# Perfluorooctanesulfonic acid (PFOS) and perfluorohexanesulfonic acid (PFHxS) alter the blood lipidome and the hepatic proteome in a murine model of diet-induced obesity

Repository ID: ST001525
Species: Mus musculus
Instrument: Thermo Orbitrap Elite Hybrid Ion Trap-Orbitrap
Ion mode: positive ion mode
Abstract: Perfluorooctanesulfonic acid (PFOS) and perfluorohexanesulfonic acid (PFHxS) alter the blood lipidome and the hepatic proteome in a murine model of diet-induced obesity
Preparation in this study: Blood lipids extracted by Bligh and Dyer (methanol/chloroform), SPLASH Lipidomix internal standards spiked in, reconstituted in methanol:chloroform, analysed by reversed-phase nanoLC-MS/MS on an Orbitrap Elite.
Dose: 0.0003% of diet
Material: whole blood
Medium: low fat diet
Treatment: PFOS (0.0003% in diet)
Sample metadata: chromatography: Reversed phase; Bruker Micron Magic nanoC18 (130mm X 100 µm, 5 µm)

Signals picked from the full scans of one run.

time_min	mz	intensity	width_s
45.53	980.276	2.2e4	20
45.53	576.159	1.5e4	29
45.53	1294.360	1.1e4	25
45.53	538.144	1.0e4	33
45.53	513.143	6.0e3	17
45.53	493.014	5.5e3	100
45.60	1299.316	2.9e4	20
45.60	1024.237	1.8e4	50
45.60	1297.360	1.2e4	20
45.60	779.506	9.0e3	83
45.60	735.480	8.6e3	29
45.60	859.148	6.7e3	79
45.60	508.083	5.9e3	83
45.60	507.065	5.8e3	83
45.60	671.151	5.4e3	33
45.60	774.496	4.8e3	71
45.73	507.108	1.3e4	67
45.73	879.196	1.3e4	42
45.73	730.470	8.9e3	42
45.73	752.483	8.5e3	63
45.73	593.597	8.4e3	145
45.73	491.035	8.3e3	75
45.73	714.108	8.2e3	33
45.73	807.457	7.8e3	33
45.73	726.212	7.3e3	33
45.73	566.053	6.7e3	37
45.73	635.384	6.1e3	21
45.73	591.358	6.0e3	29
45.73	602.312	4.4e3	42
45.73	544.339	4.4e3	37
45.87	483.133	2.3e4	42
45.94	1373.335	1.6e4	128
45.94	1170.275	1.2e4	25
45.94	713.467	9.5e3	79
45.94	1025.236	9.1e3	169
45.94	1099.254	8.0e3	46
45.94	757.493	7.8e3	75
45.94	670.153	5.9e3	46
45.94	1408.362	4.7e3	50
46.09	450.113	9.4e3	29
46.09	735.982	7.6e3	50
46.09	715.088	5.8e3	54
46.09	683.006	4.7e3	41
46.09	414.057	4.0e3	42
46.15	528.159	8.1e3	50
46.15	428.739	5.3e3	38
46.23	364.357	3.3e4	17
46.23	449.121	8.9e3	38
46.23	427.923	8.4e3	46
46.23	354.347	5.7e3	46
46.23	354.192	4.5e3	29
46.23	375.101	4.0e3	42
46.23	482.202	3.8e3	38
46.23	435.085	3.7e3	67
46.23	370.355	3.6e3	42
46.30	480.206	2.8e4	71
46.30	601.309	1.1e4	67
46.30	916.211	8.7e3	75
46.30	694.153	8.0e3	50
46.30	550.629	4.5e3	33
46.30	721.201	4.2e3	33
46.37	512.177	4.8e3	63
46.43	414.270	7.9e3	21
46.43	1134.268	7.3e3	62
46.43	780.007	6.7e3	75
46.43	1172.274	5.8e3	46
46.43	529.156	5.7e3	46
46.43	544.339	4.9e3	21
46.50	527.159	2.4e4	46
46.50	652.176	4.6e3	20
46.57	636.163	9.2e3	41
46.57	481.209	9.2e3	87
46.64	381.297	1.6e4	25
46.70	1136.248	7.3e3	91
46.70	784.583	3.5e3	25
46.77	1220.342	4.0e4	66
46.77	1299.316	2.9e4	66
46.77	987.210	2.6e4	70
46.77	1054.294	2.6e4	46
46.77	980.275	2.5e4	75
46.77	1295.362	2.4e4	42
46.77	1061.225	1.9e4	50
46.77	986.231	1.8e4	62
46.77	983.254	1.8e4	61
46.77	982.253	1.7e4	86
46.77	1098.256	1.6e4	49
46.77	1374.335	1.5e4	120
46.77	693.116	1.1e4	33
46.77	1056.270	1.1e4	131
46.77	587.162	9.8e3	46
46.77	677.175	9.5e3	70
46.77	1062.252	9.5e3	75
46.77	1169.275	9.5e3	112
46.77	806.568	9.4e3	63
46.77	1064.229	9.4e3	71
46.77	687.441	8.9e3	94
46.77	811.602	8.3e3	141
46.77	1368.381	7.3e3	45
46.77	991.188	7.2e3	116
46.77	1133.268	7.0e3	67
46.77	991.209	6.9e3	62
46.77	1135.246	6.3e3	66
46.77	852.229	5.1e3	25
46.77	771.078	5.1e3	25
46.77	802.020	4.9e3	41
46.84	1059.249	2.5e4	83
46.84	1294.361	1.6e4	62
46.84	1004.283	9.6e3	37
46.84	1083.256	7.6e3	91
46.84	1128.313	7.4e3	91
46.84	1266.319	7.4e3	74
46.84	637.163	4.0e3	25
46.84	840.175	4.0e3	42
46.91	669.154	1.3e4	21
46.98	929.266	3.9e4	29
46.98	1062.226	1.5e4	120
46.98	358.071	1.1e4	37
46.98	985.254	7.2e3	110
47.05	495.266	2.6e4	102
47.05	439.203	1.3e4	114
47.05	571.185	1.1e4	33
47.05	651.573	1.1e4	25
47.05	383.141	6.2e3	70
47.12	723.141	3.9e4	37
47.12	382.044	3.3e4	133
47.12	413.058	2.0e4	33
47.12	363.022	1.0e4	58
47.12	384.041	6.5e3	49
47.12	375.102	4.8e3	24
47.19	373.104	4.4e4	29
47.19	691.135	9.1e3	37
47.19	435.079	6.9e3	41
47.19	429.439	5.6e3	24
47.25	462.948	4.0e3	29
47.32	552.331	1.1e4	118
47.32	427.923	6.0e3	24
47.32	354.193	5.3e3	33
47.32	839.174	4.2e3	36
47.53	948.195	6.5e3	33
47.53	771.077	4.4e3	29
47.60	551.328	3.7e4	110
47.60	557.152	3.3e4	73
47.60	551.503	1.0e4	73
47.60	640.072	7.0e3	157
47.60	686.200	6.7e3	29
47.60	650.670	5.9e3	77
47.60	639.215	5.6e3	52
47.67	859.203	1.3e4	173
47.67	762.198	5.7e3	160
47.67	853.586	4.9e3	40
47.67	714.090	4.6e3	33
47.73	1010.360	1.5e4	105
47.73	736.541	1.2e4	40
47.73	609.397	1.2e4	98
47.73	861.181	8.4e3	57
47.73	768.135	7.6e3	135
47.73	783.571	5.0e3	33
47.80	616.182	1.4e4	52
47.80	638.214	1.1e4	73
47.80	583.124	8.1e3	44
47.80	1082.380	6.2e3	36
47.87	616.176	1.7e4	57
47.94	1060.250	2.6e4	16
47.94	1000.786	7.4e3	90
47.94	806.568	6.8e3	73
47.94	535.970	6.4e3	168
47.94	552.019	6.1e3	52
47.94	784.582	5.1e3	41
48.01	543.136	2.1e4	49
48.01	787.108	7.5e3	85
48.01	699.055	6.3e3	28
48.01	1083.381	6.1e3	40
48.01	854.247	5.8e3	77
48.06	945.197	3.6e4	24
48.06	1023.237	3.0e4	44
48.06	765.155	3.0e4	49
48.06	989.210	2.6e4	28
48.06	669.155	2.6e4	40
48.06	1054.294	2.5e4	24
48.06	601.178	2.3e4	40
48.06	786.599	1.9e4	57
48.06	760.199	1.7e4	49
48.06	1098.257	1.7e4	49
48.06	810.599	1.6e4	57
48.06	914.195	1.3e4	40
48.06	653.194	1.3e4	48
48.06	762.590	1.0e4	65
48.06	990.188	1.0e4	40
48.06	1025.214	9.1e3	149
48.06	952.195	8.7e3	40
48.06	787.128	8.5e3	36
48.06	751.194	8.0e3	93
48.06	916.194	7.7e3	44
48.06	735.571	7.3e3	181
48.06	473.024	5.5e3	48
48.13	1009.362	2.2e4	105
48.13	1008.361	2.1e4	101
48.13	595.584	1.2e4	32
48.13	965.293	1.0e4	36
48.13	1011.360	9.7e3	80
